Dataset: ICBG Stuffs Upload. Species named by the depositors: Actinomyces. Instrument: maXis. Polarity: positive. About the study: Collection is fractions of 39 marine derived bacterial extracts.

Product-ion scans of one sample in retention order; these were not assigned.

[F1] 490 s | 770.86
|| mass/charge || relative abundance ||
|| 55.62 || 109 ||
|| 73.33 || 105 ||
|| 90.98 || 128 ||
|| 106.42 || 109 ||
|| 108.08 || 107 ||
|| 111.01 || 97 ||
|| 158.97 || 302 ||
|| 179.13 || 112 ||
|| 226.95 || 999 ||
|| 227.96 || 245 ||
|| 230.93 || 97 ||
|| 242.45 || 100 ||
|| 249.10 || 107 ||
|| 270.99 || 90 ||
|| 294.93 || 95 ||
|| 299.20 || 90 ||
|| 320.87 || 119 ||
|| 320.90 || 90 ||
|| 362.93 || 262 ||
|| 373.22 || 107 ||
|| 404.33 || 124 ||
|| 515.38 || 109 ||
|| 531.74 || 150 ||
|| 547.45 || 131 ||
|| 575.55 || 100 ||
|| 577.59 || 169 ||
|| 656.45 || 124 ||
|| 659.56 || 95 ||
|| 702.82 || 102 ||
|| 703.38 || 93 ||
|| 721.47 || 119 ||
|| 745.50 || 126 ||
|| 767.59 || 109 ||
|| 768.65 || 117 ||
|| 769.30 || 138 ||
|| 770.72 || 128 ||

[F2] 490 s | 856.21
|| mass/charge || relative abundance ||
|| 72.22 || 424 ||
|| 107.97 || 341 ||
|| 135.00 || 375 ||
|| 158.96 || 358 ||
|| 210.10 || 325 ||
|| 226.95 || 924 ||
|| 235.13 || 375 ||
|| 236.13 || 375 ||
|| 250.17 || 416 ||
|| 272.14 || 383 ||
|| 275.10 || 325 ||
|| 286.99 || 591 ||
|| 304.99 || 316 ||
|| 308.90 || 333 ||
|| 310.92 || 449 ||
|| 312.90 || 391 ||
|| 330.88 || 341 ||
|| 332.89 || 408 ||
|| 362.92 || 375 ||
|| 365.07 || 350 ||
|| 378.89 || 333 ||
|| 380.87 || 375 ||
|| 428.82 || 424 ||
|| 430.92 || 599 ||
|| 433.02 || 383 ||
|| 494.86 || 350 ||
|| 536.79 || 333 ||
|| 539.32 || 408 ||
|| 597.44 || 325 ||
|| 624.85 || 399 ||
|| 638.73 || 350 ||
|| 648.39 || 350 ||
|| 651.52 || 341 ||
|| 682.56 || 325 ||
|| 853.07 || 350 ||
|| 856.21 || 999 ||

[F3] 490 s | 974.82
|| mass/charge || relative abundance ||
|| 45.74 || 180 ||
|| 91.81 || 224 ||
|| 94.58 || 180 ||
|| 114.97 || 198 ||
|| 158.96 || 519 ||
|| 226.81 || 207 ||
|| 226.95 || 999 ||
|| 251.12 || 229 ||
|| 254.41 || 176 ||
|| 288.93 || 194 ||
|| 294.94 || 317 ||
|| 308.80 || 269 ||
|| 359.05 || 176 ||
|| 362.92 || 312 ||
|| 366.65 || 207 ||
|| 430.90 || 321 ||
|| 431.92 || 176 ||
|| 456.82 || 202 ||
|| 478.15 || 180 ||
|| 500.36 || 176 ||
|| 500.89 || 189 ||
|| 544.77 || 242 ||
|| 565.20 || 167 ||
|| 632.36 || 172 ||
|| 685.44 || 198 ||
|| 704.13 || 224 ||
|| 710.37 || 172 ||
|| 713.11 || 194 ||
|| 784.77 || 211 ||
|| 809.63 || 176 ||
|| 817.06 || 211 ||
|| 906.47 || 176 ||
|| 909.63 || 167 ||
|| 927.62 || 176 ||
|| 932.78 || 167 ||
|| 945.60 || 220 ||

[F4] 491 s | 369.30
|| mass/charge || relative abundance ||
|| 113.09 || 609 ||
|| 124.97 || 78 ||
|| 128.99 || 359 ||
|| 149.13 || 515 ||
|| 179.07 || 437 ||
|| 192.10 || 562 ||
|| 214.00 || 156 ||
|| 281.05 || 234 ||
|| 286.87 || 469 ||
|| 293.17 || 999 ||
|| 315.21 || 796 ||
|| 324.33 || 546 ||
|| 359.95 || 437 ||
|| 369.19 || 640 ||
|| 369.43 || 469 ||

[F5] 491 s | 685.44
|| mass/charge || relative abundance ||
|| 158.96 || 116 ||
|| 183.07 || 79 ||
|| 216.05 || 73 ||
|| 243.18 || 69 ||
|| 244.49 || 113 ||
|| 308.31 || 76 ||
|| 330.89 || 70 ||
|| 343.33 || 76 ||
|| 371.17 || 78 ||
|| 392.88 || 78 ||
|| 398.87 || 95 ||
|| 480.91 || 72 ||
|| 488.85 || 75 ||
|| 515.18 || 101 ||
|| 524.46 || 70 ||
|| 529.46 || 69 ||
|| 538.44 || 72 ||
|| 551.48 || 70 ||
|| 555.47 || 70 ||
|| 572.89 || 73 ||
|| 575.89 || 69 ||
|| 660.42 || 69 ||
|| 663.47 || 73 ||
|| 672.51 || 75 ||
|| 681.77 || 85 ||
|| 682.55 || 78 ||
|| 682.78 || 69 ||
|| 682.95 || 70 ||
|| 683.23 || 73 ||
|| 683.47 || 156 ||
|| 683.63 || 101 ||
|| 683.78 || 79 ||
|| 685.44 || 999 ||
|| 685.51 || 76 ||
|| 685.57 || 70 ||
|| 685.62 || 72 ||

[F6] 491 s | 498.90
|| mass/charge || relative abundance ||
|| 61.00 || 200 ||
|| 64.06 || 148 ||
|| 120.52 || 278 ||
|| 125.06 || 187 ||
|| 158.96 || 999 ||
|| 159.00 || 204 ||
|| 184.07 || 252 ||
|| 184.88 || 174 ||
|| 206.03 || 174 ||
|| 222.12 || 143 ||
|| 226.95 || 478 ||
|| 227.95 || 113 ||
|| 228.89 || 48 ||
|| 237.65 || 100 ||
|| 251.14 || 209 ||
|| 252.88 || 235 ||
|| 287.12 || 209 ||
|| 298.91 || 187 ||
|| 322.91 || 221 ||
|| 323.88 || 104 ||
|| 327.73 || 148 ||
|| 435.24 || 126 ||
|| 442.32 || 152 ||
|| 451.85 || 165 ||
|| 457.36 || 156 ||
|| 496.30 || 169 ||
|| 499.22 || 165 ||

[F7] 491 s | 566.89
|| mass/charge || relative abundance ||
|| 47.25 || 139 ||
|| 48.83 || 146 ||
|| 61.46 || 91 ||
|| 71.60 || 240 ||
|| 117.28 || 102 ||
|| 123.24 || 135 ||
|| 155.68 || 129 ||
|| 158.96 || 711 ||
|| 226.95 || 999 ||
|| 247.09 || 183 ||
|| 270.97 || 91 ||
|| 273.17 || 139 ||
|| 292.92 || 91 ||
|| 301.35 || 122 ||
|| 344.85 || 105 ||
|| 346.84 || 125 ||
|| 357.12 || 105 ||
|| 363.27 || 102 ||
|| 364.14 || 108 ||
|| 364.85 || 98 ||
|| 367.17 || 102 ||
|| 375.26 || 156 ||
|| 383.01 || 102 ||
|| 384.84 || 166 ||
|| 395.48 || 186 ||
|| 420.85 || 112 ||
|| 488.82 || 119 ||
|| 533.38 || 210 ||
|| 545.86 || 207 ||
|| 563.36 || 108 ||
|| 564.37 || 159 ||
|| 564.51 || 95 ||
|| 564.82 || 108 ||
|| 565.31 || 261 ||
|| 565.35 || 217 ||
|| 566.61 || 112 ||

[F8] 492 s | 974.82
|| mass/charge || relative abundance ||
|| 78.06 || 190 ||
|| 158.96 || 236 ||
|| 190.10 || 296 ||
|| 200.95 || 204 ||
|| 226.12 || 176 ||
|| 226.95 || 999 ||
|| 247.01 || 254 ||
|| 271.11 || 199 ||
|| 291.22 || 190 ||
|| 298.91 || 194 ||
|| 336.83 || 204 ||
|| 362.93 || 675 ||
|| 420.10 || 217 ||
|| 430.90 || 550 ||
|| 430.94 || 245 ||
|| 432.92 || 180 ||
|| 455.41 || 190 ||
|| 489.80 || 176 ||
|| 499.38 || 213 ||
|| 499.92 || 199 ||
|| 503.35 || 227 ||
|| 546.20 || 176 ||
|| 551.31 || 190 ||
|| 623.50 || 227 ||
|| 634.75 || 217 ||
|| 655.07 || 180 ||
|| 685.44 || 245 ||
|| 693.90 || 227 ||
|| 702.85 || 176 ||
|| 703.45 || 171 ||
|| 773.57 || 264 ||
|| 791.44 || 180 ||
|| 804.37 || 176 ||
|| 884.90 || 185 ||
|| 972.12 || 185 ||
|| 975.09 || 199 ||

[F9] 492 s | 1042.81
|| mass/charge || relative abundance ||
|| 77.20 || 212 ||
|| 87.74 || 203 ||
|| 120.51 || 193 ||
|| 158.96 || 339 ||
|| 226.95 || 999 ||
|| 246.20 || 240 ||
|| 256.14 || 198 ||
|| 271.49 || 259 ||
|| 303.12 || 297 ||
|| 331.08 || 179 ||
|| 362.28 || 193 ||
|| 362.92 || 320 ||
|| 362.93 || 608 ||
|| 373.31 || 198 ||
|| 375.18 || 179 ||
|| 375.25 || 179 ||
|| 379.93 || 179 ||
|| 406.95 || 184 ||
|| 430.91 || 320 ||
|| 447.11 || 174 ||
|| 451.22 || 226 ||
|| 498.91 || 198 ||
|| 498.95 || 316 ||
|| 534.28 || 254 ||
|| 595.52 || 189 ||
|| 634.86 || 189 ||
|| 635.77 || 207 ||
|| 643.40 || 207 ||
|| 659.70 || 189 ||
|| 683.46 || 198 ||
|| 759.23 || 254 ||
|| 777.19 || 240 ||
|| 786.83 || 203 ||
|| 794.29 || 231 ||
|| 799.92 || 245 ||
|| 1002.68 || 207 ||

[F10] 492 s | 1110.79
|| mass/charge || relative abundance ||
|| 66.36 || 215 ||
|| 128.95 || 215 ||
|| 158.96 || 752 ||
|| 226.95 || 859 ||
|| 227.95 || 220 ||
|| 270.98 || 322 ||
|| 295.02 || 215 ||
|| 302.12 || 215 ||
|| 352.90 || 226 ||
|| 362.92 || 398 ||
|| 366.90 || 285 ||
|| 371.17 || 269 ||
|| 372.24 || 226 ||
|| 430.92 || 999 ||
|| 431.92 || 236 ||
|| 443.20 || 226 ||
|| 469.91 || 279 ||
|| 498.91 || 274 ||
|| 517.78 || 231 ||
|| 534.49 || 263 ||
|| 566.89 || 247 ||
|| 603.37 || 220 ||
|| 614.79 || 290 ||
|| 634.87 || 226 ||
|| 677.47 || 220 ||
|| 702.85 || 226 ||
|| 702.91 || 231 ||
|| 714.51 || 247 ||
|| 718.76 || 274 ||
|| 723.01 || 231 ||
|| 796.72 || 258 ||
|| 801.70 || 236 ||
|| 804.89 || 263 ||
|| 829.46 || 274 ||
|| 1004.66 || 252 ||
|| 1110.45 || 226 ||

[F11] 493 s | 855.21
|| mass/charge || relative abundance ||
|| 129.98 || 269 ||
|| 135.00 || 250 ||
|| 158.96 || 577 ||
|| 161.02 || 307 ||
|| 195.06 || 263 ||
|| 226.95 || 589 ||
|| 242.92 || 320 ||
|| 242.94 || 263 ||
|| 262.15 || 288 ||
|| 286.99 || 256 ||
|| 325.99 || 288 ||
|| 334.35 || 275 ||
|| 371.16 || 288 ||
|| 378.88 || 269 ||
|| 389.24 || 263 ||
|| 428.59 || 269 ||
|| 445.30 || 275 ||
|| 451.25 || 352 ||
|| 463.84 || 263 ||
|| 466.85 || 480 ||
|| 506.29 || 320 ||
|| 519.51 || 301 ||
|| 539.43 || 301 ||
|| 553.02 || 288 ||
|| 556.84 || 295 ||
|| 585.01 || 314 ||
|| 613.10 || 256 ||
|| 613.40 || 403 ||
|| 626.92 || 263 ||
|| 702.44 || 391 ||
|| 721.34 || 263 ||
|| 797.65 || 263 ||
|| 810.20 || 263 ||
|| 840.94 || 295 ||
|| 855.20 || 999 ||
|| 855.60 || 307 ||

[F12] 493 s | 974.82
|| mass/charge || relative abundance ||
|| 139.15 || 132 ||
|| 158.96 || 582 ||
|| 166.64 || 126 ||
|| 220.60 || 119 ||
|| 226.95 || 999 ||
|| 227.95 || 308 ||
|| 253.23 || 139 ||
|| 257.10 || 149 ||
|| 270.97 || 202 ||
|| 292.80 || 162 ||
|| 302.05 || 122 ||
|| 310.13 || 142 ||
|| 312.14 || 146 ||
|| 312.25 || 152 ||
|| 317.17 || 122 ||
|| 362.93 || 450 ||
|| 371.18 || 142 ||
|| 403.32 || 162 ||
|| 430.91 || 370 ||
|| 431.91 || 159 ||
|| 434.90 || 149 ||
|| 437.18 || 155 ||
|| 498.90 || 212 ||
|| 499.93 || 195 ||
|| 502.90 || 175 ||
|| 549.38 || 126 ||
|| 550.78 || 152 ||
|| 654.37 || 159 ||
|| 663.79 || 162 ||
|| 679.27 || 159 ||
|| 700.71 || 122 ||
|| 702.85 || 136 ||
|| 722.50 || 142 ||
|| 784.80 || 139 ||
|| 946.58 || 152 ||
|| 971.72 || 146 ||

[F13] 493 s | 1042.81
|| mass/charge || relative abundance ||
|| 90.98 || 239 ||
|| 153.05 || 306 ||
|| 158.96 || 460 ||
|| 166.40 || 288 ||
|| 169.92 || 270 ||
|| 174.94 || 319 ||
|| 207.66 || 227 ||
|| 226.95 || 999 ||
|| 234.13 || 300 ||
|| 341.21 || 294 ||
|| 359.05 || 257 ||
|| 362.92 || 435 ||
|| 363.09 || 270 ||
|| 363.93 || 257 ||
|| 371.15 || 264 ||
|| 388.25 || 233 ||
|| 388.98 || 257 ||
|| 415.31 || 429 ||
|| 430.91 || 257 ||
|| 467.23 || 282 ||
|| 473.22 || 239 ||
|| 498.91 || 227 ||
|| 501.29 || 276 ||
|| 507.14 || 306 ||
|| 555.29 || 221 ||
|| 567.95 || 264 ||
|| 571.49 || 276 ||
|| 669.66 || 270 ||
|| 685.43 || 374 ||
|| 697.50 || 300 ||
|| 698.28 || 227 ||
|| 749.66 || 264 ||
|| 796.77 || 276 ||
|| 891.21 || 233 ||
|| 905.06 || 233 ||
|| 1000.72 || 368 ||

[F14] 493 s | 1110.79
|| mass/charge || relative abundance ||
|| 156.32 || 195 ||
|| 158.96 || 231 ||
|| 226.95 || 999 ||
|| 227.95 || 205 ||
|| 248.95 || 231 ||
|| 360.93 || 231 ||
|| 362.93 || 368 ||
|| 372.17 || 237 ||
|| 385.18 || 237 ||
|| 403.05 || 200 ||
|| 430.92 || 410 ||
|| 430.96 || 200 ||
|| 459.08 || 284 ||
|| 498.90 || 300 ||
|| 520.92 || 231 ||
|| 549.32 || 268 ||
|| 552.93 || 221 ||
|| 566.88 || 289 ||
|| 584.81 || 226 ||
|| 586.65 || 237 ||
|| 599.46 || 268 ||
|| 675.35 || 337 ||
|| 685.43 || 195 ||
|| 693.86 || 210 ||
|| 709.68 || 226 ||
|| 712.71 || 242 ||
|| 717.76 || 200 ||
|| 750.34 || 216 ||
|| 770.85 || 284 ||
|| 788.90 || 216 ||
|| 841.75 || 242 ||
|| 850.70 || 200 ||
|| 864.34 || 242 ||
|| 868.62 || 200 ||
|| 1045.17 || 205 ||
|| 1108.67 || 200 ||

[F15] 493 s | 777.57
|| mass/charge || relative abundance ||
|| 65.96 || 175 ||
|| 93.07 || 111 ||
|| 166.06 || 139 ||
|| 195.74 || 122 ||
|| 204.40 || 120 ||
|| 205.11 || 106 ||
|| 226.95 || 261 ||
|| 261.21 || 103 ||
|| 301.18 || 128 ||
|| 335.18 || 120 ||
|| 341.33 || 145 ||
|| 371.16 || 209 ||
|| 371.20 || 164 ||
|| 380.20 || 120 ||
|| 425.04 || 109 ||
|| 429.38 || 156 ||
|| 439.19 || 120 ||
|| 440.32 || 131 ||
|| 458.81 || 106 ||
|| 465.27 || 128 ||
|| 466.74 || 125 ||
|| 485.35 || 114 ||
|| 533.07 || 103 ||
|| 537.85 || 145 ||
|| 573.38 || 122 ||
|| 596.53 || 136 ||
|| 657.45 || 106 ||
|| 680.57 || 109 ||
|| 686.34 || 120 ||
|| 738.73 || 128 ||
|| 751.49 || 109 ||
|| 774.02 || 145 ||
|| 774.53 || 145 ||
|| 774.59 || 114 ||
|| 777.56 || 999 ||
|| 777.64 || 159 ||

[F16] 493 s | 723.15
|| mass/charge || relative abundance ||
|| 159.97 || 98 ||
|| 193.12 || 94 ||
|| 195.53 || 87 ||
|| 197.09 || 98 ||
|| 207.03 || 125 ||
|| 226.95 || 98 ||
|| 232.91 || 89 ||
|| 267.12 || 85 ||
|| 296.94 || 87 ||
|| 371.15 || 116 ||
|| 384.93 || 98 ||
|| 385.17 || 109 ||
|| 404.85 || 107 ||
|| 431.23 || 89 ||
|| 438.00 || 91 ||
|| 459.30 || 91 ||
|| 502.44 || 100 ||
|| 612.06 || 96 ||
|| 653.56 || 98 ||
|| 657.40 || 85 ||
|| 661.40 || 89 ||
|| 685.43 || 999 ||
|| 685.67 || 94 ||
|| 686.32 || 91 ||
|| 686.44 || 297 ||
|| 686.55 || 85 ||
|| 686.92 || 123 ||
|| 704.97 || 98 ||
|| 707.70 || 105 ||
|| 720.35 || 94 ||
|| 720.48 || 98 ||
|| 720.70 || 87 ||
|| 721.40 || 114 ||
|| 721.48 || 109 ||
|| 723.44 || 89 ||
|| 723.48 || 89 ||

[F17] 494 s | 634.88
|| mass/charge || relative abundance ||
|| 53.18 || 168 ||
|| 90.95 || 173 ||
|| 98.10 || 192 ||
|| 123.87 || 197 ||
|| 158.96 || 889 ||
|| 184.88 || 168 ||
|| 210.09 || 221 ||
|| 219.09 || 178 ||
|| 226.95 || 999 ||
|| 227.96 || 216 ||
|| 242.93 || 154 ||
|| 278.19 || 197 ||
|| 317.20 || 183 ||
|| 321.26 || 211 ||
|| 335.11 || 240 ||
|| 359.22 || 207 ||
|| 362.92 || 269 ||
|| 372.16 || 197 ||
|| 391.21 || 235 ||
|| 403.32 || 207 ||
|| 431.25 || 163 ||
|| 433.20 || 235 ||
|| 465.99 || 207 ||
|| 470.72 || 168 ||
|| 488.82 || 211 ||
|| 501.12 || 211 ||
|| 538.98 || 274 ||
|| 568.98 || 187 ||
|| 581.89 || 255 ||
|| 600.51 || 163 ||
|| 631.09 || 168 ||
|| 632.40 || 245 ||
|| 632.59 || 168 ||
|| 634.93 || 173 ||
|| 634.97 || 240 ||

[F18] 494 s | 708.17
|| mass/charge || relative abundance ||
|| 97.07 || 412 ||
|| 106.96 || 436 ||
|| 122.76 || 325 ||
|| 123.05 || 325 ||
|| 158.96 || 373 ||
|| 161.02 || 325 ||
|| 193.09 || 357 ||
|| 203.10 || 476 ||
|| 226.95 || 420 ||
|| 232.90 || 412 ||
|| 264.15 || 404 ||
|| 288.12 || 365 ||
|| 311.29 || 365 ||
|| 334.86 || 404 ||
|| 345.85 || 444 ||
|| 355.08 || 341 ||
|| 370.22 || 325 ||
|| 371.16 || 864 ||
|| 372.17 || 404 ||
|| 405.30 || 365 ||
|| 439.15 || 349 ||
|| 440.15 || 333 ||
|| 468.34 || 349 ||
|| 572.08 || 365 ||
|| 582.84 || 333 ||
|| 631.87 || 388 ||
|| 656.74 || 412 ||
|| 682.45 || 428 ||
|| 682.99 || 594 ||
|| 688.66 || 365 ||
|| 705.09 || 341 ||
|| 705.16 || 341 ||
|| 705.51 || 333 ||
|| 706.16 || 500 ||
|| 708.01 || 444 ||
|| 708.17 || 999 ||

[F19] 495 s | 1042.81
|| mass/charge || relative abundance ||
|| 155.69 || 221 ||
|| 218.93 || 211 ||
|| 226.95 || 999 ||
|| 227.95 || 205 ||
|| 251.10 || 221 ||
|| 301.06 || 232 ||
|| 313.08 || 270 ||
|| 325.16 || 200 ||
|| 326.88 || 254 ||
|| 362.93 || 621 ||
|| 363.95 || 211 ||
|| 385.17 || 200 ||
|| 399.30 || 243 ||
|| 404.28 || 221 ||
|| 406.94 || 265 ||
|| 415.35 || 232 ||
|| 427.18 || 286 ||
|| 430.91 || 205 ||
|| 431.97 || 205 ||
|| 432.93 || 270 ||
|| 434.89 || 227 ||
|| 437.20 || 205 ||
|| 498.87 || 313 ||
|| 531.41 || 254 ||
|| 535.45 || 232 ||
|| 563.13 || 211 ||
|| 685.46 || 319 ||
|| 702.82 || 270 ||
|| 735.64 || 211 ||
|| 739.73 || 211 ||
|| 741.25 || 238 ||
|| 773.05 || 205 ||
|| 793.03 || 227 ||
|| 840.63 || 221 ||
|| 921.76 || 216 ||
|| 978.70 || 216 ||

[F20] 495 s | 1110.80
|| mass/charge || relative abundance ||
|| 127.04 || 348 ||
|| 128.96 || 230 ||
|| 137.73 || 236 ||
|| 155.48 || 223 ||
|| 158.97 || 335 ||
|| 179.20 || 223 ||
|| 226.95 || 999 ||
|| 280.09 || 279 ||
|| 299.15 || 242 ||
|| 301.20 || 279 ||
|| 362.92 || 440 ||
|| 364.94 || 236 ||
|| 430.92 || 614 ||
|| 431.00 || 416 ||
|| 485.32 || 273 ||
|| 488.03 || 267 ||
|| 493.75 || 335 ||
|| 502.83 || 236 ||
|| 552.37 || 254 ||
|| 560.50 || 242 ||
|| 566.89 || 279 ||
|| 634.86 || 236 ||
|| 665.55 || 298 ||
|| 696.46 || 230 ||
|| 702.76 || 248 ||
|| 702.87 || 267 ||
|| 712.39 || 248 ||
|| 749.27 || 298 ||
|| 773.86 || 236 ||
|| 780.91 || 254 ||
|| 783.05 || 316 ||
|| 843.71 || 230 ||
|| 846.01 || 261 ||
|| 1025.07 || 304 ||
|| 1084.68 || 273 ||
|| 1110.92 || 248 ||

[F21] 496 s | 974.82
|| mass/charge || relative abundance ||
|| 56.27 || 231 ||
|| 56.71 || 271 ||
|| 84.56 || 277 ||
|| 135.00 || 335 ||
|| 158.97 || 248 ||
|| 203.18 || 248 ||
|| 206.53 || 399 ||
|| 214.89 || 231 ||
|| 226.95 || 999 ||
|| 227.01 || 312 ||
|| 232.62 || 260 ||
|| 235.14 || 260 ||
|| 311.14 || 225 ||
|| 316.18 || 237 ||
|| 391.93 || 237 ||
|| 425.13 || 283 ||
|| 427.16 || 237 ||
|| 430.91 || 843 ||
|| 431.86 || 271 ||
|| 431.94 || 225 ||
|| 487.04 || 300 ||
|| 499.41 || 283 ||
|| 510.28 || 277 ||
|| 514.21 || 248 ||
|| 520.23 || 231 ||
|| 565.15 || 260 ||
|| 575.48 || 231 ||
|| 610.73 || 237 ||
|| 680.82 || 231 ||
|| 755.72 || 225 ||
|| 771.52 || 283 ||
|| 802.63 || 294 ||
|| 840.66 || 266 ||
|| 915.97 || 231 ||
|| 953.21 || 294 ||
|| 957.48 || 289 ||

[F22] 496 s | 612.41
|| mass/charge || relative abundance ||
|| 115.09 || 165 ||
|| 115.12 || 130 ||
|| 123.07 || 127 ||
|| 130.16 || 158 ||
|| 135.12 || 223 ||
|| 173.02 || 158 ||
|| 251.14 || 172 ||
|| 255.22 || 155 ||
|| 257.13 || 165 ||
|| 279.12 || 141 ||
|| 317.13 || 148 ||
|| 373.29 || 168 ||
|| 383.09 || 168 ||
|| 388.25 || 151 ||
|| 401.27 || 168 ||
|| 409.22 || 203 ||
|| 431.76 || 175 ||
|| 485.01 || 151 ||
|| 497.29 || 161 ||
|| 498.40 || 124 ||
|| 525.39 || 137 ||
|| 529.41 || 137 ||
|| 541.51 || 134 ||
|| 553.40 || 196 ||
|| 556.58 || 161 ||
|| 567.32 || 175 ||
|| 569.37 || 130 ||
|| 597.45 || 130 ||
|| 604.94 || 165 ||
|| 609.34 || 137 ||
|| 609.41 || 233 ||
|| 609.74 || 144 ||
|| 610.32 || 206 ||
|| 610.72 || 148 ||
|| 612.41 || 999 ||
|| 612.55 || 165 ||

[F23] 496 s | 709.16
|| mass/charge || relative abundance ||
|| 130.16 || 448 ||
|| 135.01 || 401 ||
|| 152.04 || 420 ||
|| 201.96 || 411 ||
|| 213.15 || 411 ||
|| 223.99 || 514 ||
|| 231.10 || 495 ||
|| 269.14 || 504 ||
|| 284.97 || 439 ||
|| 301.21 || 915 ||
|| 301.26 || 458 ||
|| 302.22 || 467 ||
|| 369.20 || 756 ||
|| 371.17 || 803 ||
|| 371.25 || 514 ||
|| 373.37 || 458 ||
|| 429.29 || 532 ||
|| 438.18 || 532 ||
|| 439.15 || 411 ||
|| 439.21 || 570 ||
|| 483.30 || 411 ||
|| 487.33 || 458 ||
|| 513.21 || 448 ||
|| 543.29 || 411 ||
|| 551.34 || 486 ||
|| 553.32 || 420 ||
|| 602.19 || 560 ||
|| 645.59 || 420 ||
|| 671.08 || 644 ||
|| 705.77 || 579 ||
|| 706.46 || 458 ||
|| 707.15 || 999 ||
|| 707.46 || 607 ||
|| 707.58 || 430 ||
|| 709.15 || 887 ||
|| 709.49 || 532 ||

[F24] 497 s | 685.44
|| mass/charge || relative abundance ||
|| 56.57 || 17 ||
|| 135.00 || 18 ||
|| 199.10 || 18 ||
|| 207.10 || 22 ||
|| 211.09 || 19 ||
|| 276.21 || 22 ||
|| 301.21 || 17 ||
|| 312.30 || 21 ||
|| 319.24 || 17 ||
|| 323.18 || 18 ||
|| 344.22 || 17 ||
|| 353.23 || 16 ||
|| 372.17 || 19 ||
|| 429.06 || 18 ||
|| 429.40 || 18 ||
|| 448.32 || 16 ||
|| 449.25 || 22 ||
|| 486.29 || 19 ||
|| 487.45 || 18 ||
|| 530.31 || 20 ||
|| 579.40 || 18 ||
|| 598.39 || 18 ||
|| 642.47 || 18 ||
|| 643.89 || 16 ||
|| 660.76 || 17 ||
|| 663.12 || 19 ||
|| 667.48 || 17 ||
|| 669.76 || 17 ||
|| 676.20 || 17 ||
|| 682.24 || 23 ||
|| 682.42 || 24 ||
|| 682.48 || 21 ||
|| 683.57 || 30 ||
|| 683.59 || 26 ||
|| 685.12 || 18 ||
|| 685.44 || 999 ||

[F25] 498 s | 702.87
|| mass/charge || relative abundance ||
|| 123.04 || 232 ||
|| 158.96 || 801 ||
|| 160.84 || 247 ||
|| 163.04 || 232 ||
|| 163.16 || 208 ||
|| 164.01 || 267 ||
|| 169.05 || 297 ||
|| 175.16 || 267 ||
|| 181.01 || 208 ||
|| 226.55 || 272 ||
|| 226.95 || 999 ||
|| 227.95 || 247 ||
|| 227.98 || 232 ||
|| 237.11 || 228 ||
|| 251.12 || 218 ||
|| 304.44 || 252 ||
|| 348.99 || 232 ||
|| 362.93 || 272 ||
|| 371.16 || 228 ||
|| 372.18 || 277 ||
|| 438.20 || 242 ||
|| 477.29 || 228 ||
|| 519.28 || 208 ||
|| 524.34 || 228 ||
|| 567.44 || 287 ||
|| 579.99 || 208 ||
|| 620.07 || 218 ||
|| 637.56 || 223 ||
|| 638.70 || 213 ||
|| 649.54 || 208 ||
|| 699.51 || 218 ||
|| 699.97 || 277 ||
|| 700.44 || 228 ||
|| 700.56 || 208 ||
|| 700.63 || 272 ||
|| 703.12 || 317 ||

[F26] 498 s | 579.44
|| mass/charge || relative abundance ||
|| 58.44 || 208 ||
|| 87.66 || 201 ||
|| 95.86 || 234 ||
|| 98.43 || 253 ||
|| 106.75 || 214 ||
|| 128.87 || 227 ||
|| 140.14 || 298 ||
|| 195.10 || 246 ||
|| 219.19 || 214 ||
|| 222.92 || 253 ||
|| 242.92 || 266 ||
|| 277.22 || 260 ||
|| 284.38 || 201 ||
|| 291.22 || 221 ||
|| 301.21 || 999 ||
|| 302.21 || 311 ||
|| 335.19 || 214 ||
|| 349.93 || 318 ||
|| 354.88 || 246 ||
|| 373.17 || 253 ||
|| 375.29 || 344 ||
|| 391.18 || 279 ||
|| 405.24 || 234 ||
|| 419.28 || 292 ||
|| 443.31 || 227 ||
|| 482.43 || 240 ||
|| 517.44 || 208 ||
|| 521.32 || 240 ||
|| 541.49 || 266 ||
|| 559.48 || 260 ||
|| 561.36 || 221 ||
|| 576.38 || 513 ||
|| 577.38 || 331 ||
|| 577.41 || 227 ||
|| 577.47 || 311 ||
|| 579.34 || 460 ||

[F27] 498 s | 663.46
|| mass/charge || relative abundance ||
|| 112.87 || 305 ||
|| 139.13 || 318 ||
|| 158.21 || 285 ||
|| 180.08 || 305 ||
|| 191.11 || 253 ||
|| 193.10 || 279 ||
|| 207.06 || 337 ||
|| 225.09 || 253 ||
|| 252.89 || 260 ||
|| 301.21 || 318 ||
|| 307.09 || 285 ||
|| 319.23 || 285 ||
|| 327.07 || 337 ||
|| 359.24 || 311 ||
|| 373.17 || 253 ||
|| 383.14 || 532 ||
|| 387.24 || 305 ||
|| 439.20 || 441 ||
|| 451.21 || 285 ||
|| 488.30 || 428 ||
|| 489.26 || 292 ||
|| 495.27 || 999 ||
|| 496.34 || 350 ||
|| 551.34 || 448 ||
|| 583.56 || 260 ||
|| 628.41 || 266 ||
|| 631.91 || 409 ||
|| 632.38 || 279 ||
|| 632.42 || 279 ||
|| 660.44 || 311 ||
|| 660.75 || 318 ||
|| 661.31 || 318 ||
|| 661.48 || 603 ||
|| 663.12 || 383 ||
|| 663.43 || 623 ||
|| 663.58 || 409 ||

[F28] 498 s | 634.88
|| mass/charge || relative abundance ||
|| 78.66 || 181 ||
|| 78.74 || 162 ||
|| 123.05 || 181 ||
|| 156.04 || 151 ||
|| 158.97 || 343 ||
|| 158.99 || 222 ||
|| 176.61 || 200 ||
|| 221.12 || 151 ||
|| 225.06 || 166 ||
|| 226.95 || 999 ||
|| 228.96 || 192 ||
|| 263.16 || 173 ||
|| 282.28 || 204 ||
|| 301.22 || 158 ||
|| 304.18 || 162 ||
|| 309.17 || 155 ||
|| 321.16 || 181 ||
|| 334.35 || 189 ||
|| 340.91 || 181 ||
|| 367.21 || 158 ||
|| 407.32 || 170 ||
|| 429.24 || 147 ||
|| 455.07 || 226 ||
|| 460.83 || 226 ||
|| 465.29 || 181 ||
|| 538.38 || 207 ||
|| 548.80 || 155 ||
|| 581.40 || 155 ||
|| 586.46 || 158 ||
|| 598.18 || 147 ||
|| 609.74 || 158 ||
|| 617.44 || 155 ||
|| 631.41 || 185 ||
|| 632.66 || 158 ||
|| 634.53 || 170 ||
|| 634.90 || 181 ||

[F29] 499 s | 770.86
|| mass/charge || relative abundance ||
|| 63.73 || 125 ||
|| 74.09 || 120 ||
|| 94.43 || 155 ||
|| 102.64 || 112 ||
|| 109.07 || 112 ||
|| 121.06 || 117 ||
|| 158.96 || 361 ||
|| 159.97 || 117 ||
|| 165.06 || 105 ||
|| 178.82 || 155 ||
|| 209.08 || 117 ||
|| 220.46 || 164 ||
|| 222.99 || 125 ||
|| 226.55 || 110 ||
|| 226.95 || 999 ||
|| 226.98 || 142 ||
|| 227.96 || 140 ||
|| 281.23 || 120 ||
|| 294.93 || 110 ||
|| 362.93 || 157 ||
|| 430.91 || 179 ||
|| 437.18 || 100 ||
|| 444.32 || 127 ||
|| 466.95 || 145 ||
|| 505.30 || 110 ||
|| 515.46 || 117 ||
|| 562.30 || 102 ||
|| 610.88 || 125 ||
|| 684.71 || 125 ||
|| 686.45 || 105 ||
|| 716.80 || 102 ||
|| 719.49 || 107 ||
|| 726.37 || 100 ||
|| 735.73 || 120 ||
|| 767.68 || 120 ||
|| 768.62 || 102 ||

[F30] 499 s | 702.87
|| mass/charge || relative abundance ||
|| 50.76 || 112 ||
|| 90.97 || 102 ||
|| 117.11 || 126 ||
|| 133.99 || 97 ||
|| 157.11 || 140 ||
|| 158.97 || 557 ||
|| 164.01 || 145 ||
|| 214.75 || 128 ||
|| 226.95 || 999 ||
|| 227.95 || 102 ||
|| 228.97 || 112 ||
|| 285.06 || 119 ||
|| 353.28 || 114 ||
|| 362.92 || 143 ||
|| 363.98 || 97 ||
|| 369.20 || 102 ||
|| 371.19 || 97 ||
|| 375.34 || 97 ||
|| 393.98 || 147 ||
|| 430.92 || 97 ||
|| 437.19 || 143 ||
|| 437.79 || 95 ||
|| 444.83 || 143 ||
|| 459.33 || 114 ||
|| 459.36 || 105 ||
|| 489.39 || 121 ||
|| 564.53 || 105 ||
|| 670.87 || 114 ||
|| 699.01 || 143 ||
|| 699.60 || 136 ||
|| 700.43 || 114 ||
|| 700.48 || 121 ||
|| 700.57 || 107 ||
|| 700.68 || 102 ||
|| 702.47 || 105 ||
|| 702.79 || 117 ||
